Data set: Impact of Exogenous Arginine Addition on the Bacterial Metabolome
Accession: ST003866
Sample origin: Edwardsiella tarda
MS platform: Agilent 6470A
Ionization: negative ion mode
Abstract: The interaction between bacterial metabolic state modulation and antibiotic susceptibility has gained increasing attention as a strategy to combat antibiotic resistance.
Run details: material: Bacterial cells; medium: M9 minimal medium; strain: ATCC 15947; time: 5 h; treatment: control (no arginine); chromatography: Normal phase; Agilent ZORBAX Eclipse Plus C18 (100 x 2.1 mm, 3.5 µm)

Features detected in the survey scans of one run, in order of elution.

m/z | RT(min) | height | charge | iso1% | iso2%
423.624 | 9.04 | 1.2e6 | - | - | -
929.032 | 9.04 | 1.2e6 | - | - | -
116.323 | 9.05 | 4.0e6 | - | - | -
196.037 | 9.05 | 2.0e6 | - | - | -
1397.859 | 9.05 | 1.2e6 | - | - | -
507.290 | 9.05 | 1.2e6 | - | - | -
110.629 | 9.05 | 1.0e6 | - | - | -
103.397 | 9.06 | 4.0e6 | - | - | -
253.202 | 9.06 | 2.6e6 | - | - | -
232.391 | 9.06 | 2.4e6 | - | - | -
116.571 | 9.06 | 2.3e6 | - | - | -
421.137 | 9.06 | 1.9e6 | - | - | -
232.642 | 9.06 | 1.2e6 | - | - | -
103.509 | 9.06 | 1.2e6 | - | - | -
221.882 | 9.06 | 7.8e5 | - | - | -
116.324 | 9.06 | 2.1e6 | - | - | -
105.562 | 9.07 | 2.7e6 | - | - | -
421.416 | 9.07 | 2.1e6 | - | - | -
466.098 | 9.07 | 1.6e6 | - | - | -
468.289 | 9.08 | 4.9e6 | - | - | -
506.287 | 9.08 | 3.6e6 | - | - | -
253.143 | 9.08 | 3.4e6 | - | - | -
1042.612 | 9.08 | 3.1e6 | 1 | 60 | -
622.336 | 9.08 | 3.0e6 | - | - | -
562.208 | 9.08 | 2.2e6 | - | - | -
224.847 | 9.08 | 2.1e6 | - | - | -
1353.813 | 9.08 | 2.1e6 | - | - | -
144.335 | 9.08 | 1.2e6 | - | - | -
110.984 | 9.08 | 1.2e6 | - | - | -
462.298 | 9.09 | 4.1e6 | - | - | -
493.275 | 9.09 | 3.6e6 | - | - | -
419.658 | 9.09 | 3.1e6 | - | - | -
424.845 | 9.09 | 3.0e6 | - | - | -
952.549 | 9.09 | 2.4e6 | - | - | -
1091.619 | 9.09 | 1.9e6 | - | - | -
463.623 | 9.09 | 1.7e6 | - | - | -
254.426 | 9.09 | 1.6e6 | - | - | -
420.668 | 9.09 | 1.4e6 | - | - | -
900.539 | 9.10 | 5.4e6 | 1 | 48 | -
119.573 | 9.10 | 1.0e6 | - | - | -
908.504 | 9.11 | 5.0e6 | 1 | 46 | -
520.303 | 9.11 | 4.4e6 | - | - | -
600.253 | 9.11 | 3.1e6 | - | - | -
421.556 | 9.11 | 1.1e6 | - | - | -
422.272 | 9.12 | 6.1e6 | - | - | -
561.330 | 9.12 | 4.0e6 | 1 | 34 | -
451.265 | 9.12 | 3.1e6 | - | - | -
253.232 | 9.12 | 2.4e6 | - | - | -
118.926 | 9.12 | 1.4e6 | - | - | -
589.326 | 9.12 | 1.3e6 | - | - | -
395.250 | 9.12 | 1.3e6 | - | - | -
522.236 | 9.12 | 1.0e6 | - | - | -
363.193 | 9.12 | 9.8e5 | - | - | -
494.288 | 9.13 | 6.1e6 | 1 | 35 | -
423.214 | 9.13 | 4.6e6 | - | - | -
422.281 | 9.13 | 2.6e6 | - | - | -
253.146 | 9.13 | 2.1e6 | - | - | -
506.213 | 9.13 | 1.9e6 | - | - | -
1049.582 | 9.13 | 1.2e6 | - | - | -
939.547 | 9.13 | 1.2e6 | - | - | -
398.229 | 9.13 | 1.2e6 | - | - | -
479.194 | 9.13 | 1.1e6 | - | - | -
548.289 | 9.13 | 1.1e6 | - | - | -
395.369 | 9.13 | 1.0e6 | - | - | -
819.470 | 9.13 | 1.0e6 | - | - | -
535.280 | 9.13 | 9.5e5 | - | - | -
391.194 | 9.14 | 4.1e6 | 1 | 31 | -
865.462 | 9.14 | 3.7e6 | 1 | 47 | -
1339.805 | 9.14 | 7.7e5 | - | - | -
421.310 | 9.15 | 5.1e6 | - | - | -
557.210 | 9.15 | 3.8e6 | 1 | 31 | -
566.309 | 9.15 | 3.3e6 | - | - | -
463.207 | 9.15 | 2.8e6 | - | - | -
609.315 | 9.15 | 2.6e6 | - | - | -
625.199 | 9.15 | 1.8e6 | - | - | -
353.199 | 9.15 | 6.9e5 | - | - | -
113.072 | 9.16 | 4.3e6 | - | - | -
896.505 | 9.16 | 3.5e6 | 1 | 45 | -
453.297 | 9.16 | 3.0e6 | - | - | -
588.253 | 9.16 | 2.8e6 | - | - | -
649.275 | 9.16 | 2.1e6 | - | - | -
295.174 | 9.16 | 1.9e6 | - | - | -
848.505 | 9.16 | 1.9e6 | - | - | -
505.279 | 9.16 | 1.8e6 | - | - | -
253.232 | 9.16 | 1.8e6 | - | - | -
109.087 | 9.16 | 1.5e6 | - | - | -
421.325 | 9.16 | 1.3e6 | - | - | -
656.240 | 9.16 | 1.3e6 | - | - | -
577.070 | 9.16 | 1.3e6 | - | - | -
518.250 | 9.16 | 1.2e6 | - | - | -
422.292 | 9.16 | 1.2e6 | - | - | -
927.546 | 9.16 | 1.1e6 | - | - | -
597.280 | 9.16 | 1.1e6 | - | - | -
524.298 | 9.16 | 1.1e6 | - | - | -
113.323 | 9.16 | 1.1e6 | - | - | -
356.185 | 9.16 | 9.7e5 | - | - | -
629.358 | 9.16 | 9.4e5 | - | - | -
552.202 | 9.17 | 5.5e6 | 1 | 35 | -
248.960 | 9.17 | 4.9e6 | - | - | -
676.286 | 9.17 | 3.5e6 | 1 | 25 | -
144.331 | 9.17 | 2.8e6 | - | - | -
645.313 | 9.17 | 2.6e6 | - | - | -
180.972 | 9.17 | 2.6e6 | - | - | -
534.285 | 9.17 | 2.2e6 | - | - | -
999.570 | 9.17 | 2.1e6 | 1 | 67 | -
520.909 | 9.17 | 1.9e6 | - | - | -
775.356 | 9.17 | 1.8e6 | 1 | 54 | -
577.588 | 9.17 | 1.7e6 | - | - | -
144.335 | 9.17 | 1.4e6 | - | - | -
615.334 | 9.17 | 1.4e6 | - | - | -
558.281 | 9.17 | 1.3e6 | - | - | -
449.419 | 9.17 | 1.3e6 | - | - | -
130.928 | 9.17 | 1.1e6 | - | - | -
601.325 | 9.17 | 1.0e6 | - | - | -
1012.573 | 9.17 | 9.5e5 | - | - | -
562.297 | 9.17 | 8.8e5 | - | - | -
144.582 | 9.17 | 7.7e5 | - | - | -
113.988 | 9.17 | 7.5e5 | - | - | -
395.233 | 9.18 | 2.7e6 | - | - | -
144.922 | 9.18 | 2.0e6 | - | - | -
1030.612 | 9.18 | 1.2e6 | 1 | 70 | -
421.146 | 9.18 | 1.2e6 | - | - | -
701.317 | 9.18 | 1.1e6 | - | - | -
582.267 | 9.18 | 1.0e6 | - | - | -
643.373 | 9.18 | 9.7e5 | - | - | -
378.918 | 9.18 | 8.7e5 | - | - | -
310.930 | 9.18 | 8.0e5 | - | - | -
647.215 | 9.19 | 2.9e6 | 1 | 47 | -
174.955 | 9.19 | 2.6e6 | - | - | -
512.287 | 9.19 | 1.5e6 | - | - | -
455.165 | 9.19 | 1.3e6 | - | - | -
616.287 | 9.19 | 1.2e6 | - | - | -
242.943 | 9.19 | 8.6e5 | - | - | -
614.331 | 9.20 | 4.0e6 | - | - | -
588.330 | 9.20 | 2.0e6 | - | - | -
422.071 | 9.20 | 1.6e6 | - | - | -
588.897 | 9.20 | 1.3e6 | - | - | -
271.227 | 9.20 | 1.2e6 | - | - | -
607.336 | 9.20 | 1.2e6 | - | - | -
115.942 | 9.20 | 7.9e5 | - | - | -
130.970 | 9.20 | 7.5e5 | - | - | -
421.089 | 9.21 | 3.6e6 | - | - | -
253.224 | 9.21 | 3.1e6 | - | - | -
451.246 | 9.21 | 2.7e6 | - | - | -
575.310 | 9.21 | 2.0e6 | - | - | -
433.235 | 9.21 | 1.9e6 | - | - | -
424.845 | 9.21 | 1.6e6 | - | - | -
638.314 | 9.21 | 1.5e6 | - | - | -
148.576 | 9.21 | 1.4e6 | - | - | -
668.240 | 9.21 | 1.3e6 | - | - | -
640.346 | 9.21 | 1.2e6 | - | - | -
421.098 | 9.21 | 1.1e6 | - | - | -
598.316 | 9.21 | 1.1e6 | - | - | -
253.139 | 9.21 | 1.0e6 | - | - | -
462.262 | 9.21 | 8.4e5 | - | - | -
522.235 | 9.22 | 1.1e6 | - | - | -
1059.592 | 9.22 | 9.3e5 | - | - | -
126.029 | 9.22 | 8.0e5 | - | - | -
600.253 | 9.23 | 3.6e6 | - | - | -
952.549 | 9.23 | 2.6e6 | - | - | -
134.893 | 9.23 | 1.9e6 | - | - | -
116.324 | 9.23 | 1.3e6 | - | - | -
1084.586 | 9.23 | 1.3e6 | - | - | -
409.234 | 9.23 | 1.2e6 | - | - | -
469.256 | 9.24 | 2.1e6 | - | - | -
608.283 | 9.24 | 1.9e6 | - | - | -
648.335 | 9.24 | 1.3e6 | - | - | -
461.317 | 9.25 | 5.9e6 | - | - | -
529.302 | 9.25 | 5.9e6 | 1 | 31 | -
466.098 | 9.25 | 1.2e6 | - | - | -
461.539 | 9.26 | 2.0e6 | - | - | -
467.042 | 9.26 | 1.8e6 | - | - | -
597.313 | 9.26 | 1.2e6 | - | - | -
103.509 | 9.26 | 9.6e5 | - | - | -
465.330 | 9.26 | 6.4e6 | - | - | -
103.397 | 9.26 | 4.3e6 | - | - | -
551.316 | 9.26 | 3.1e6 | - | - | -
640.310 | 9.26 | 2.6e6 | - | - | -
232.391 | 9.26 | 2.5e6 | - | - | -
116.571 | 9.26 | 2.2e6 | - | - | -
1397.858 | 9.26 | 1.5e6 | - | - | -
232.642 | 9.26 | 1.3e6 | - | - | -
232.398 | 9.26 | 1.2e6 | - | - | -
221.631 | 9.26 | 1.0e6 | - | - | -
116.323 | 9.27 | 6.4e6 | - | - | -
196.037 | 9.27 | 6.0e6 | - | - | -
889.532 | 9.27 | 4.0e6 | - | - | -
566.204 | 9.27 | 3.5e6 | - | - | -
224.852 | 9.27 | 2.4e6 | - | - | -
561.330 | 9.27 | 2.0e6 | - | - | -
463.623 | 9.27 | 1.8e6 | - | - | -
957.559 | 9.27 | 1.5e6 | - | - | -
116.573 | 9.27 | 1.3e6 | - | - | -
140.010 | 9.27 | 1.2e6 | - | - | -
110.629 | 9.27 | 9.0e5 | - | - | -
462.295 | 9.28 | 3.3e6 | - | - | -
103.288 | 9.28 | 1.2e6 | - | - | -
1396.854 | 9.29 | 3.8e6 | - | - | -
622.335 | 9.29 | 3.5e6 | 1 | 39 | -
422.087 | 9.29 | 2.6e6 | - | - | -
